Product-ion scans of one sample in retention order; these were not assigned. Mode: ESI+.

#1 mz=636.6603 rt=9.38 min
636.662/1.00
618.651/0.27
268.299/0.24
368.385/0.10
286.313/0.04
337.271/0.01
619.638/0.01
601.525/0.01
296.317/0.01
268.200/0.01
634.602/0.01
368.412/0.01

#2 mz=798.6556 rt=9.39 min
798.654/1.00
575.501/0.48
525.394/0.14
411.047/0.12
501.395/0.09
217.019/0.07
767.611/0.05
605.072/0.05
527.407/0.04
499.385/0.03
161.133/0.03
781.627/0.02
739.479/0.02
184.073/0.02

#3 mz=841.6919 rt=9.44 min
841.685/1.00
552.502/0.27
550.490/0.19
551.499/0.10
549.486/0.09
647.551/0.08
806.728/0.05
217.018/0.05
824.741/0.04
568.491/0.03
783.565/0.02
567.492/0.02
596.525/0.01
566.480/0.01

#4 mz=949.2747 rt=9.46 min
949.283/1.00
59.064/0.05
755.596/0.05
755.630/0.04
100.111/0.01

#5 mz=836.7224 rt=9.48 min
836.727/1.00
577.518/0.37
549.484/0.32
563.467/0.22
551.499/0.07
523.471/0.07
819.707/0.06
537.448/0.06
547.469/0.05
591.498/0.05
565.481/0.04
575.495/0.04
521.456/0.03
313.281/0.02

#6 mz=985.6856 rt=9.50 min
985.700/1.00
195.036/0.33
717.601/0.12
253.085/0.05
116.969/0.04
59.062/0.04
900.627/0.04
941.605/0.03
791.541/0.03
791.624/0.03
760.428/0.03
134.978/0.02
429.365/0.01

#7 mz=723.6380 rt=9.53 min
723.630/1.00
59.063/0.12
323.229/0.04
663.504/0.02
341.234/0.02
688.605/0.02
663.536/0.01
721.324/0.01
688.637/0.01
523.477/0.01
60.068/0.01
379.250/0.01
608.569/0.01

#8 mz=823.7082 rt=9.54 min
823.708/1.00
763.555/0.04
59.064/0.03
551.517/0.03
549.487/0.03
640.570/0.02
577.518/0.02
552.504/0.02
662.559/0.02
764.544/0.02
717.584/0.01
717.607/0.01
819.635/0.01
578.522/0.01

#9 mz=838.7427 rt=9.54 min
838.739/1.00
565.480/0.97
551.502/0.40
493.424/0.09
593.512/0.07
821.716/0.06
523.470/0.05
517.423/0.03
537.448/0.03
761.500/0.02
821.660/0.02
623.508/0.02
595.466/0.02
599.497/0.01

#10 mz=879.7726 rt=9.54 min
879.767/1.00
819.593/0.10
59.063/0.05
717.599/0.03
820.615/0.02
184.072/0.01
564.501/0.01
465.392/0.01
565.486/0.01
576.502/0.01
549.480/0.01
575.506/0.01
876.917/0.01
551.495/0.01

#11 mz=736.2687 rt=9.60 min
575.506/1.00
463.378/0.81
551.499/0.71
719.584/0.63
577.511/0.57
465.383/0.48
439.371/0.41
437.359/0.33
701.576/0.28
439.400/0.28
579.549/0.25
439.389/0.25
465.420/0.23
701.555/0.21

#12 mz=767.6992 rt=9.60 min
467.399/1.00
468.405/0.82
494.419/0.81
578.514/0.73
606.544/0.71
493.419/0.69
466.394/0.56
495.433/0.51
605.539/0.50
577.508/0.46
496.434/0.40
522.448/0.39
492.410/0.36
580.529/0.34

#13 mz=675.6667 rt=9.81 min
640.625/1.00
658.642/0.45
360.351/0.16
338.340/0.15
675.664/0.13
321.315/0.04
303.306/0.01

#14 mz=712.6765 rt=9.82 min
677.639/1.00
439.377/0.17
551.498/0.15
411.382/0.12
341.304/0.12
369.352/0.02
467.410/0.01
695.651/0.01
411.344/0.01
313.280/0.01
695.671/0.01

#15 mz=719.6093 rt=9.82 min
719.601/1.00
59.062/0.19
369.345/0.10

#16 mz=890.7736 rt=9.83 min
890.772/1.00
577.516/0.39
575.498/0.21
617.510/0.15
591.496/0.13
873.744/0.12
603.529/0.11
579.523/0.04
551.498/0.04
578.516/0.03
313.272/0.03
601.516/0.02
573.484/0.02
623.510/0.02

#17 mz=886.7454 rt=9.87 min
886.744/1.00
577.516/0.69
575.501/0.47
869.718/0.20
627.529/0.06
613.479/0.05
551.499/0.05
599.500/0.03
603.528/0.03
851.708/0.03
573.485/0.03
313.274/0.02
587.466/0.02
549.489/0.02

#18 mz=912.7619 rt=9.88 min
912.760/1.00
601.516/0.61
603.532/0.48
895.729/0.21
577.519/0.10
625.511/0.07
575.502/0.05
613.477/0.05
599.505/0.04
877.731/0.03
339.288/0.02
615.501/0.02
523.470/0.02
653.549/0.02

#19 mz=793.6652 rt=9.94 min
522.458/1.00
520.443/0.93
550.489/0.73
548.474/0.69
521.455/0.55
494.428/0.51
519.439/0.51
578.520/0.49
576.505/0.49
496.443/0.37
549.487/0.34
493.424/0.32
547.471/0.32
495.440/0.23

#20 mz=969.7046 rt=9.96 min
195.036/1.00
969.690/0.28
624.503/0.12
648.504/0.12
623.505/0.07
116.969/0.06
952.750/0.05
647.496/0.03
823.671/0.03
650.537/0.02
134.982/0.02
626.515/0.02
849.693/0.02
909.634/0.01

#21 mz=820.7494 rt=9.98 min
547.465/1.00
549.478/0.95
523.463/0.89
575.495/0.87
522.459/0.79
548.475/0.77
546.459/0.64
577.509/0.64
521.451/0.60
574.489/0.53
576.506/0.48
803.702/0.44
520.443/0.33
524.475/0.25

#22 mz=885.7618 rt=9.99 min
885.754/1.00
59.064/0.23
882.905/0.02
882.818/0.01
823.667/0.01

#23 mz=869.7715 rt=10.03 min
524.474/1.00
523.470/0.65
852.711/0.47
596.472/0.44
624.501/0.39
550.487/0.38
548.472/0.32
549.485/0.23
522.455/0.18
547.472/0.17
595.469/0.17
598.489/0.16
623.498/0.13
521.452/0.10

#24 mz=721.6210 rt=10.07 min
721.618/1.00
59.063/0.15
580.549/0.05
580.536/0.04
704.610/0.02
369.354/0.02
184.078/0.01
451.198/0.01
565.452/0.01
451.227/0.01
369.374/0.01
704.576/0.01
287.280/0.01
151.076/0.01

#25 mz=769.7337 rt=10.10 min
496.443/1.00
524.474/0.90
495.440/0.57
523.471/0.43
552.505/0.41
551.502/0.16
468.411/0.07
580.534/0.07
467.407/0.04
608.568/0.02
579.533/0.02
239.238/0.02
211.206/0.02
767.238/0.01

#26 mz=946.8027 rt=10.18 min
625.518/1.00
601.518/0.52
929.754/0.32
647.498/0.24
339.289/0.15
649.515/0.14
599.503/0.12
623.501/0.11
673.516/0.06
287.238/0.06
269.228/0.06
627.532/0.05
203.180/0.05
361.274/0.03

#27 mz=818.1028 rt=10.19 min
518.523/1.00
547.469/0.61
551.498/0.45
545.460/0.42
575.494/0.37
800.793/0.34
573.472/0.24
759.585/0.21
523.476/0.21
184.075/0.18
252.266/0.17
760.583/0.15
577.506/0.14
521.454/0.14

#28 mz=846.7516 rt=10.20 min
575.498/1.00
573.482/0.87
549.483/0.84
547.467/0.70
601.514/0.54
846.746/0.53
829.721/0.40
603.530/0.18
263.237/0.10
577.512/0.09
811.711/0.08
844.030/0.07
551.504/0.06
237.221/0.05

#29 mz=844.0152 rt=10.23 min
577.525/1.00
571.470/0.99
523.474/0.97
547.461/0.71
549.485/0.56
578.518/0.49
184.072/0.40
544.548/0.39
537.487/0.39
545.459/0.35
577.500/0.33
572.568/0.31
601.506/0.27
599.503/0.26

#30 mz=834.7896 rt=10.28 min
561.485/1.00
563.501/0.91
549.485/0.79
535.469/0.74
575.501/0.61
537.485/0.37
589.517/0.29
577.516/0.18
547.470/0.17
817.721/0.08
591.532/0.06
603.527/0.03
521.454/0.03
832.060/0.03

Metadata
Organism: Homo sapiens
Sample: material: fasted plasma; method: positive mode QTOF; clinical group: bipolar disorder (type I)
Title: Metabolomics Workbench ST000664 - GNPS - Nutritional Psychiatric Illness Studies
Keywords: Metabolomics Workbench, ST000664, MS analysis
